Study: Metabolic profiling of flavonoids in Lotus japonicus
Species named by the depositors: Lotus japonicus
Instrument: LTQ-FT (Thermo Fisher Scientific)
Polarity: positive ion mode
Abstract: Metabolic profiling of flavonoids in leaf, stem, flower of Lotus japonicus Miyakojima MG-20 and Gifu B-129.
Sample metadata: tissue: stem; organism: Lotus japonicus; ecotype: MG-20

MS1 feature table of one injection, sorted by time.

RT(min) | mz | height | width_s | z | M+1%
31.90 | 814.9871 | 3.8e4 | 14 | - | -
31.90 | 630.1339 | 3.5e4 | 13 | 2 | 66
31.90 | 1275.2318 | 2.5e4 | 12 | 1 | 59
31.90 | 309.9976 | 2.2e4 | 23 | - | -
31.90 | 633.1281 | 1.6e4 | 15 | 1 | 29
31.90 | 1219.4324 | 1.4e4 | 13 | 1 | 57
31.90 | 366.0839 | 1.1e4 | 17 | - | -
31.90 | 1221.2597 | 8.3e3 | 10 | - | -
31.92 | 895.3483 | 9.9e3 | 7 | 1 | 53
31.95 | 627.1554 | 1.7e4 | 8 | 1 | 29
31.97 | 308.0002 | 1.9e4 | 5 | - | -
31.97 | 1289.3003 | 9.4e3 | 15 | 1 | 54
31.99 | 271.1878 | 2.8e4 | 37 | - | -
32.00 | 718.2959 | 3.1e4 | 9 | 1 | 32
32.00 | 235.1803 | 2.2e4 | 28 | - | -
32.00 | 399.6145 | 8.3e3 | 7 | 2 | 43
32.02 | 679.1475 | 3.0e4 | 13 | 1 | 28
32.03 | 419.2498 | 3.6e4 | 9 | 1 | 23
32.05 | 676.3017 | 8.3e3 | 8 | - | -
32.12 | 696.2426 | 1.7e4 | 9 | 1 | 30
32.14 | 308.0004 | 1.7e4 | 13 | - | -
32.15 | 536.2270 | 1.9e4 | 8 | 1 | 18
32.17 | 883.2494 | 8.9e3 | 8 | 1 | 37
32.22 | 304.6406 | 8.7e3 | 44 | - | -
32.22 | 616.2643 | 8.5e3 | 9 | - | -
32.24 | 644.3847 | 2.2e4 | 7 | 1 | 34
32.24 | 779.1997 | 1.1e4 | 9 | 1 | 38
32.24 | 1073.3330 | 8.4e3 | 8 | - | -
32.26 | 309.9975 | 1.9e4 | 19 | - | -
32.26 | 308.0003 | 1.7e4 | 5 | - | -
32.26 | 811.9186 | 1.6e4 | 45 | - | -
32.29 | 422.2019 | 3.3e4 | 9 | 1 | 19
32.29 | 857.2700 | 8.4e3 | 10 | 1 | 41
32.31 | 427.1573 | 2.8e4 | 9 | 1 | 20
32.33 | 809.3113 | 1.7e4 | 8 | 1 | 33
32.33 | 561.8394 | 1.2e4 | 85 | 2 | 71
32.34 | 378.0350 | 3.4e4 | 155 | - | -
32.34 | 851.2206 | 2.1e4 | 10 | 1 | 42
32.36 | 480.1607 | 2.0e4 | 10 | 1 | 23
32.36 | 240.0843 | 9.5e3 | 9 | 2 | 21
32.38 | 249.2059 | 1.7e4 | 26 | - | -
32.41 | 271.1878 | 2.6e4 | 9 | 1 | 14
32.41 | 1065.3065 | 1.8e4 | 8 | 1 | 63
32.41 | 627.1551 | 1.6e4 | 9 | - | -
32.41 | 1087.2882 | 9.2e3 | 7 | 1 | 48
32.43 | 235.1803 | 2.1e4 | 14 | - | -
32.43 | 308.0004 | 2.0e4 | 18 | 1 | 17
32.44 | 810.3909 | 1.1e4 | 93 | - | -
32.48 | 249.2058 | 1.4e4 | 5 | - | -
32.50 | 540.6120 | 1.3e4 | 32 | 3 | 78
32.51 | 918.2630 | 1.6e4 | 17 | 1 | 51
32.53 | 271.1878 | 2.5e4 | 28 | - | -
32.55 | 896.2810 | 1.8e4 | 21 | 1 | 52
32.57 | 944.2632 | 1.4e4 | 7 | 1 | 52
32.58 | 303.0464 | 9.9e3 | 6 | - | -
32.62 | 484.0761 | 3.6e4 | 12 | 1 | 11
32.62 | 946.2238 | 2.2e4 | 11 | 1 | 46
32.62 | 487.0764 | 2.0e4 | 14 | 1 | 25
32.62 | 710.2585 | 1.7e4 | 8 | 1 | 34
32.62 | 475.5843 | 1.1e4 | 12 | 2 | 35
32.62 | 233.0502 | 1.1e4 | 6 | - | -
32.62 | 787.2285 | 9.1e3 | 9 | - | -
32.62 | 649.2674 | 9.0e3 | 9 | 1 | 41
32.63 | 475.5906 | 2.6e4 | 12 | 2 | 48
32.63 | 948.1706 | 2.3e4 | 9 | 2 | 95
32.63 | 992.1138 | 2.2e4 | 9 | - | -
32.63 | 625.1762 | 1.9e4 | 11 | 1 | 27
32.63 | 1143.1890 | 1.9e4 | 9 | 1 | 54
32.63 | 647.1579 | 1.4e4 | 14 | 1 | 43
32.63 | 644.3121 | 1.2e4 | 9 | 1 | 34
32.63 | 1151.1842 | 1.2e4 | 10 | 1 | 44
32.63 | 996.1105 | 9.0e3 | 8 | - | -
32.65 | 376.0380 | 3.4e4 | 85 | - | -
32.65 | 309.9976 | 2.1e4 | 56 | - | -
32.65 | 544.6365 | 1.2e4 | 8 | 2 | 63
32.65 | 983.0832 | 9.4e3 | 10 | - | -
32.65 | 796.1602 | 9.2e3 | 9 | 2 | 100
32.66 | 465.0901 | 3.5e4 | 11 | 1 | 25
32.66 | 1073.3747 | 3.1e4 | 12 | 1 | 48
32.66 | 235.1803 | 2.7e4 | 15 | 1 | 12
32.66 | 1089.2288 | 1.7e4 | 9 | 1 | 63
32.66 | 233.0523 | 1.5e4 | 9 | - | -
32.66 | 929.1980 | 1.5e4 | 10 | 1 | 52
32.66 | 1028.2070 | 1.3e4 | 8 | 2 | 94
32.68 | 993.1072 | 2.1e4 | 11 | 1 | 58
32.68 | 315.1222 | 1.6e4 | 8 | 2 | 36
32.68 | 503.0585 | 1.4e4 | 13 | - | -
32.68 | 607.2020 | 1.1e4 | 12 | 1 | 36
32.68 | 492.0627 | 1.1e4 | 9 | 2 | 54
32.70 | 484.5778 | 1.3e4 | 14 | - | -
32.70 | 642.2390 | 1.0e4 | 10 | - | -
32.71 | 823.3268 | 1.3e4 | 9 | - | -
32.74 | 550.2428 | 1.2e4 | 11 | - | -
32.76 | 773.2131 | 1.1e4 | 6 | 1 | 41
32.78 | 548.2335 | 1.4e4 | 7 | 1 | 27
32.78 | 922.2607 | 9.7e3 | 8 | 1 | 50
32.78 | 553.1891 | 9.2e3 | 7 | - | -
32.79 | 937.1641 | 3.3e4 | 6 | 1 | 35
32.79 | 319.0439 | 1.3e4 | 4 | - | -
32.79 | 513.1965 | 1.2e4 | 8 | - | -
